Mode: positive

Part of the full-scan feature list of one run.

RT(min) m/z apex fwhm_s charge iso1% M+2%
10.04 159.967 1.3e1 9 - - -
10.04 117.965 1.2e1 5 - - -
10.06 154.997 1.6e1 5 - - -
10.07 186.958 5.1e1 14 - - -
10.08 415.206 4.7e1 2 - - -
10.11 111.985 1.4e1 2 - - -
10.11 102.012 8.6e0 8 - - -
10.12 101.508 6.1e0 4 - - -
10.13 139.989 2.7e1 5 - - -
10.13 303.876 7.7e0 7 - - -
10.14 156.961 6.4e0 5 - - -
10.15 145.940 1.2e1 4 - - -
10.15 126.963 9.1e0 6 - - -
10.16 135.117 7.1e0 4 - - -
10.17 110.018 3.7e1 8 - - -
10.17 112.515 1.0e1 4 - - -
10.18 184.989 2.2e1 3 - - -
10.19 141.960 4.6e1 9 - - -
10.19 112.520 1.5e1 12 - - -
10.20 114.972 1.0e1 5 - - -
10.20 100.010 9.8e0 4 - - -
10.21 139.988 3.3e1 2 - - -
10.21 157.999 2.3e1 4 - - -
10.22 303.885 6.1e0 5 - - -
10.22 186.955 4.8e1 3 - - -
10.22 143.961 2.1e1 10 - - -
10.22 199.992 6.1e0 5 - - -
10.23 171.994 1.3e1 4 - - -
10.23 141.003 1.2e1 7 - - -
10.24 158.004 2.6e1 10 - - -
10.24 241.888 1.6e1 5 - - -
10.24 165.982 1.2e1 3 - - -
10.26 110.516 6.1e0 3 - - -
10.27 141.956 4.0e1 6 - - -
10.27 130.009 2.0e1 12 - - -
10.27 111.985 1.8e1 5 - - -
10.28 360.310 1.8e1 5 - - -
10.28 125.965 8.1e0 3 - - -
10.29 135.114 1.1e1 3 - - -
10.29 114.975 8.1e0 5 - - -
10.29 358.159 6.1e0 8 - - -
10.30 111.981 1.8e1 5 - - -
10.30 191.183 7.1e0 4 - - -
10.31 732.302 2.8e1 4 - - -
10.32 368.148 5.0e1 5 1 39 -
10.32 705.821 2.7e1 3 - - -
10.32 243.216 2.6e1 3 - - -
10.32 171.996 7.1e0 4 - - -
10.33 734.285 8.1e0 6 - - -
10.33 516.305 7.1e0 4 - - -
10.34 700.351 2.7e1 4 - - -
10.34 241.883 2.1e1 5 - - -
10.35 113.013 1.2e1 6 - - -
10.37 100.013 9.1e0 10 - - -
10.38 110.523 6.1e0 4 - - -
10.38 144.981 8.1e0 9 - - -
10.39 143.962 2.2e1 8 - - -
10.39 114.962 8.2e0 3 - - -
10.42 139.989 4.2e1 13 - - -
10.42 158.002 2.5e1 7 - - -
10.42 145.958 1.2e1 6 - - -
10.44 171.992 1.1e1 6 - - -
10.44 142.982 9.3e0 3 - - -
10.46 186.957 4.3e1 5 - - -
10.46 115.966 2.3e1 8 - - -
10.46 112.513 1.8e1 4 - - -
10.47 199.987 8.3e0 6 - - -
10.48 492.268 4.2e1 6 - - -
10.49 540.313 1.3e1 4 - - -
10.49 137.958 7.1e0 5 - - -
10.49 130.969 3.9e1 14 - - -
10.49 101.066 1.0e1 5 - - -
10.50 186.962 4.3e1 7 - - -
10.50 100.014 9.0e0 2 - - -
10.53 159.967 1.2e1 6 - - -
10.55 112.968 1.4e1 7 - - -
10.55 156.987 1.3e1 5 - - -
10.55 117.959 1.2e1 5 - - -
10.55 368.310 8.1e0 4 - - -
10.55 111.984 1.9e1 9 - - -
10.56 100.012 8.1e0 4 - - -
10.56 114.969 6.1e0 4 - - -
10.57 795.183 8.2e0 5 - - -
10.57 101.071 8.1e0 3 - - -
10.58 141.963 4.3e1 14 - - -
10.58 243.211 3.5e1 4 - - -
10.58 715.336 2.3e1 5 - - -
10.58 229.143 1.1e1 5 - - -
10.59 701.345 5.1e1 3 - - -
10.59 706.332 4.4e1 2 - - -
10.59 677.365 2.9e1 5 - - -
10.59 1043.500 1.9e1 4 - - -
10.59 309.203 1.6e1 6 - - -
10.59 112.520 1.5e1 4 - - -
10.59 660.372 1.5e1 4 - - -
10.59 673.309 1.0e1 4 - - -
10.59 140.956 7.6e0 7 - - -
10.60 366.141 5.2e1 4 - - -
10.60 368.145 3.7e1 4 - - -
10.60 696.412 3.5e1 4 - - -
10.60 577.259 1.5e1 5 - - -
10.60 269.176 1.2e1 6 - - -
10.60 595.279 2.4e1 3 - - -
10.60 111.522 2.3e1 5 - - -
10.60 275.202 7.1e0 4 - - -
10.62 140.993 1.7e1 6 - - -
10.63 468.302 2.3e1 6 - - -
10.63 115.967 2.2e1 5 - - -
10.63 469.287 9.1e0 3 - - -
10.63 275.889 6.1e0 6 - - -
10.64 336.260 2.5e1 3 - - -
10.64 112.517 1.8e1 12 - - -
10.64 158.009 1.7e1 3 - - -
10.66 141.959 4.3e1 3 - - -
10.66 100.011 1.0e1 3 - - -
10.66 102.013 8.3e0 6 - - -
10.66 125.968 7.1e0 3 - - -
10.67 143.960 1.9e1 9 - - -
10.67 144.989 6.1e0 4 - - -
10.68 112.959 1.2e1 4 - - -
10.70 258.900 1.1e1 4 - - -
10.71 169.979 1.5e1 7 - - -
10.71 521.347 7.1e0 6 - - -
10.71 115.964 2.3e1 12 - - -
10.72 492.279 3.9e1 6 - - -
10.72 111.981 1.9e1 12 - - -
10.73 452.246 3.8e1 5 - - -
10.73 540.298 1.1e1 4 - - -
10.73 287.626 9.1e0 4 - - -
10.74 128.955 3.6e1 17 - - -
10.74 112.514 1.3e1 5 - - -
10.74 144.984 8.1e0 4 - - -
10.75 141.962 5.0e1 6 - - -
10.76 186.956 4.1e1 14 - - -
10.76 158.002 2.6e1 7 - - -
10.77 184.988 2.5e1 6 - - -
10.79 115.967 2.2e1 16 - - -
10.79 112.958 1.2e1 4 - - -
10.79 124.959 6.1e0 4 - - -
10.81 100.509 3.5e1 36 - - -
10.81 156.992 1.2e1 5 - - -
10.82 143.963 2.0e1 5 - - -
10.82 102.014 8.1e0 7 - - -
10.83 520.266 4.7e1 5 - - -
10.83 165.981 7.1e0 4 - - -
10.86 110.517 9.0e0 7 - - -
10.86 101.505 8.1e0 2 - - -
10.87 245.864 6.1e0 3 - - -
10.88 165.986 9.1e0 9 - - -
10.89 101.073 7.1e0 7 - - -
10.91 130.968 3.5e1 8 - - -
10.91 112.520 1.7e1 13 - - -
10.92 141.967 4.9e1 4 - - -
10.92 128.953 3.8e1 11 - - -
10.92 158.006 2.9e1 5 - - -
10.92 115.964 2.5e1 5 - - -
10.93 171.991 1.5e1 4 - - -
10.93 125.970 7.9e0 3 - - -
10.93 142.990 7.2e0 4 - - -
10.93 101.068 9.1e0 4 - - -
10.94 100.009 1.1e1 6 - - -
10.95 113.965 5.4e1 59 - - -
10.97 186.959 3.8e1 15 - - -
10.97 595.279 1.1e1 7 - - -
10.98 110.520 7.1e0 4 - - -
10.98 241.890 1.7e1 4 - - -
10.98 330.128 1.4e1 3 - - -
10.99 102.017 9.3e0 3 - - -
10.99 137.964 7.1e0 4 - - -
11.00 279.212 7.1e0 5 - - -
11.01 143.960 2.2e1 10 - - -
11.02 158.004 2.3e1 5 - - -
11.02 112.515 1.7e1 10 - - -
11.04 144.980 6.1e0 3 - - -
11.04 140.999 2.3e1 3 - - -
11.04 430.888 1.8e1 4 - - -
11.07 154.991 1.9e1 5 - - -
11.07 117.956 1.3e1 5 - - -
11.09 368.156 8.1e0 5 - - -
11.09 130.966 3.1e1 12 - - -
11.09 111.984 1.7e1 8 - - -
11.10 223.989 9.3e0 8 - - -
11.10 102.031 8.1e0 4 - - -
11.11 128.952 3.5e1 11 - - -
11.11 117.964 9.1e0 2 - - -
11.12 469.231 3.2e1 6 - - -
11.14 558.165 3.8e1 6 - - -
11.14 561.169 1.7e1 7 - - -
11.14 1009.508 1.6e1 3 - - -
11.15 527.238 3.9e1 4 - - -
11.15 1309.054 2.0e1 5 - - -
11.15 130.006 1.0e1 7 - - -
11.15 110.520 7.1e0 7 - - -
11.16 115.963 2.3e1 3 - - -
11.17 158.005 2.1e1 5 - - -
11.18 1309.384 1.4e1 5 - - -
11.19 995.999 1.0e1 3 - - -
11.20 113.017 1.8e1 13 - - -
11.20 143.954 1.5e1 3 - - -
11.20 130.011 1.4e1 6 - - -
11.20 141.966 4.9e1 9 - - -
11.20 111.520 2.7e1 14 - - -
11.20 143.965 2.3e1 10 - - -
11.20 154.993 1.9e1 6 - - -
11.21 337.269 3.7e1 5 - - -
11.21 291.196 3.3e1 4 - - -
11.21 112.966 8.1e0 4 - - -
11.21 101.072 8.1e0 7 - - -
11.22 126.970 8.1e0 3 - - -
11.22 101.012 7.0e0 4 - - -
11.23 128.953 3.0e1 8 - - -
11.23 158.005 2.1e1 22 - - -
11.23 1309.031 6.3e0 3 - - -
11.24 1353.707 1.4e1 3 - - -
11.24 101.506 7.6e0 3 - - -
11.25 115.968 2.7e1 9 - - -
11.25 1353.413 1.9e1 5 - - -
11.25 1023.316 6.1e0 3 - - -
11.26 1357.725 1.5e1 6 3 180 -
11.26 1023.552 8.1e0 5 - - -
11.26 452.244 4.4e1 4 - - -
11.26 1352.735 3.5e1 6 - - -
11.26 1018.554 3.2e1 7 - - -
11.26 1014.546 3.2e1 7 - - -
11.26 1032.761 1.5e1 5 - - -
11.26 1022.763 1.4e1 3 - - -
11.26 574.266 9.1e0 2 - - -
11.26 139.025 6.1e0 5 - - -
11.27 1014.800 4.4e1 4 - - -
11.27 1015.035 4.1e1 6 - - -
11.27 1019.033 3.7e1 4 - - -
11.27 1018.796 3.3e1 3 2 68 -
11.27 412.212 2.7e1 5 - - -
11.27 1028.250 1.7e1 3 - - -
11.27 287.630 1.7e1 4 - - -
11.27 1028.520 1.5e1 6 - - -
11.27 335.168 9.9e0 4 - - -
11.27 548.281 7.1e0 3 - - -
11.28 1352.375 4.1e1 4 - - -
11.28 1353.069 3.3e1 4 - - -
11.28 1028.040 1.1e1 4 - - -
11.28 1027.770 1.0e1 4 - - -
11.28 278.623 9.1e0 4 - - -
11.29 632.192 3.9e1 6 - - -
11.29 581.278 2.2e1 6 - - -
11.29 1371.350 9.9e0 2 - - -
11.30 561.272 4.3e1 4 - - -
11.30 596.310 2.3e1 5 - - -
11.30 112.519 1.6e1 15 - - -
11.31 141.967 5.3e1 5 - - -
11.31 130.967 3.2e1 10 - - -
11.31 130.008 1.2e1 6 - - -
11.31 1019.527 8.1e0 3 - - -
11.32 159.968 1.0e1 4 - - -
11.33 241.885 2.0e1 14 - - -
11.35 261.227 4.2e1 4 - - -
11.35 140.999 1.2e1 6 - - -
11.36 537.307 5.0e1 3 - - -
11.36 101.070 1.7e1 3 - - -
11.36 140.995 1.5e1 5 - - -
11.36 171.990 9.1e0 5 - - -
11.37 117.959 1.1e1 12 - - -
11.38 139.988 4.5e1 34 - - -
11.38 111.985 1.3e1 4 - - -
11.38 130.011 1.1e1 5 - - -
11.38 140.960 1.1e1 5 - - -
11.38 732.298 6.3e0 3 - - -
11.40 482.324 3.2e1 4 - - -
11.40 113.013 1.6e1 13 - - -
11.40 110.517 7.0e0 4 - - -
11.40 279.234 6.1e0 3 - - -
11.41 186.960 3.8e1 4 - - -
11.41 137.968 9.1e0 3 - - -
11.41 114.015 7.0e0 3 - - -
11.42 115.966 2.8e1 20 - - -
11.42 145.953 1.0e1 5 - - -
11.42 114.964 6.1e0 4 - - -
11.43 102.012 7.1e0 3 - - -
11.44 128.953 3.6e1 13 - - -
11.44 111.981 1.7e1 4 - - -
11.46 558.158 4.1e1 5 - - -
11.46 559.167 3.3e1 4 - - -
11.46 1009.507 2.1e1 2 - - -
11.46 140.993 1.4e1 5 - - -
11.46 247.058 1.3e1 2 - - -
11.47 505.251 4.7e1 5 - - -
11.47 471.145 3.1e1 4 - - -
11.47 229.047 2.2e1 5 - - -
11.48 527.237 4.8e1 3 - - -
11.48 480.304 4.5e1 4 - - -
11.48 259.207 4.0e1 5 - - -
11.48 561.183 3.2e1 6 - - -
11.48 983.543 2.5e1 3 - - -
11.48 560.187 2.2e1 5 - - -
11.48 467.122 1.3e1 4 - - -
11.48 1012.510 1.3e1 2 - - -
11.48 533.213 8.6e0 3 - - -
11.48 489.244 4.0e1 5 - - -
11.48 469.121 2.0e1 5 - - -
11.49 507.266 4.5e1 3 1 32 -
11.49 141.954 3.2e1 5 - - -
11.50 470.237 3.9e1 2 - - -
11.50 241.891 1.5e1 2 - - -
11.50 113.019 1.4e1 5 - - -
11.51 130.014 1.2e1 5 - - -
11.52 182.964 1.9e1 5 - - -
11.53 287.630 3.4e1 5 - - -
11.53 130.009 1.3e1 4 - - -
11.53 412.213 2.8e1 6 - - -
11.53 288.630 2.5e1 4 - - -
11.53 619.248 1.8e1 5 - - -
11.53 577.258 1.1e1 3 - - -
11.53 112.957 1.1e1 3 - - -
11.54 163.993 7.6e0 3 - - -
11.55 165.990 1.3e1 7 - - -
11.56 637.196 1.5e1 3 - - -
11.56 223.998 1.0e1 5 - - -
11.57 139.991 3.6e1 6 - - -
11.57 137.969 7.1e0 4 - - -
11.58 101.011 7.1e0 6 - - -
11.59 632.190 2.0e1 4 - - -
11.59 101.070 1.1e1 10 - - -
11.59 159.960 9.1e0 6 - - -
11.59 497.308 4.6e1 4 - - -
11.59 571.234 2.6e1 3 - - -
11.59 140.961 1.0e1 4 - - -
11.59 169.980 9.1e0 4 - - -
11.60 538.300 4.7e1 5 - - -
11.60 309.026 2.0e1 3 - - -
11.60 243.214 1.8e1 5 - - -
11.60 406.180 1.5e1 4 - - -
11.61 560.375 4.4e1 3 - - -
11.61 286.125 2.2e1 4 - - -
11.61 542.262 2.2e1 3 - - -
11.62 543.275 3.6e1 4 - - -
11.62 515.332 1.9e1 7 - - -
11.62 544.778 1.6e1 4 - - -
11.62 144.983 1.1e1 3 - - -
11.63 115.968 2.3e1 12 - - -
11.63 417.230 6.1e0 4 - - -
11.64 186.961 3.4e1 7 - - -
11.64 113.013 1.4e1 3 - - -
11.64 137.965 6.5e0 3 - - -
11.64 153.995 6.1e0 5 - - -
11.65 335.268 2.5e1 3 - - -
11.65 112.962 1.7e1 4 - - -
11.65 653.236 1.1e1 6 - - -
11.65 101.512 6.1e0 3 - - -
11.66 597.302 4.7e1 6 1 30 -
11.66 139.989 3.9e1 7 - - -
11.67 154.996 1.3e1 5 - - -
11.69 184.984 3.3e1 8 - - -
11.69 115.963 2.7e1 11 - - -
11.69 130.968 2.4e1 15 - - -
11.69 130.014 1.4e1 5 - - -
11.69 619.277 1.3e1 5 - - -
11.69 139.028 7.1e0 9 - - -
11.70 158.001 2.2e1 8 - - -
11.71 128.954 2.9e1 4 - - -
11.71 279.237 2.4e1 4 - - -
11.71 171.996 6.1e0 4 - - -
11.72 141.964 4.5e1 5 - - -
11.72 112.518 2.5e1 25 - - -
11.74 130.966 2.2e1 4 - - -
11.74 163.998 8.1e0 3 - - -
11.74 182.190 7.1e0 3 - - -
11.75 153.980 1.5e1 8 - - -
11.76 165.986 1.4e1 7 - - -
11.77 101.069 1.0e1 5 - - -
11.77 137.961 6.5e0 3 - - -
11.78 523.273 2.6e1 4 - - -
11.79 128.950 2.9e1 7 - - -
11.79 143.960 2.8e1 6 - - -
11.79 101.506 8.1e0 7 - - -
11.80 1103.811 4.9e1 5 - - -
11.80 1102.561 3.7e1 4 2 134 -
11.80 1110.782 9.1e0 5 - - -
11.81 1103.537 4.3e1 4 - - -
11.81 154.984 2.7e1 4 - - -
11.81 1117.520 1.9e1 3 - - -
11.81 186.964 3.7e1 5 - - -
11.81 1103.289 3.0e1 3 - - -
11.81 158.005 2.1e1 3 - - -
11.81 144.979 1.1e1 2 - - -
11.81 1469.758 8.1e0 4 1 112 -
11.81 1118.798 7.1e0 5 - - -
11.82 140.998 2.5e1 5 - - -
11.83 111.981 1.3e1 5 - - -
11.84 117.962 1.2e1 9 - - -
11.84 145.960 9.4e0 4 - - -
11.85 112.959 1.2e1 8 - - -
11.86 101.075 1.1e1 3 - - -
11.86 465.264 9.1e0 4 - - -
11.87 507.265 2.7e1 3 - - -
11.87 223.988 1.2e1 5 - - -
11.87 156.973 1.2e1 3 - - -
11.87 159.964 1.1e1 5 - - -
11.88 111.520 3.0e1 22 - - -
11.88 141.004 1.4e1 7 - - -
11.88 560.195 7.1e0 3 - - -
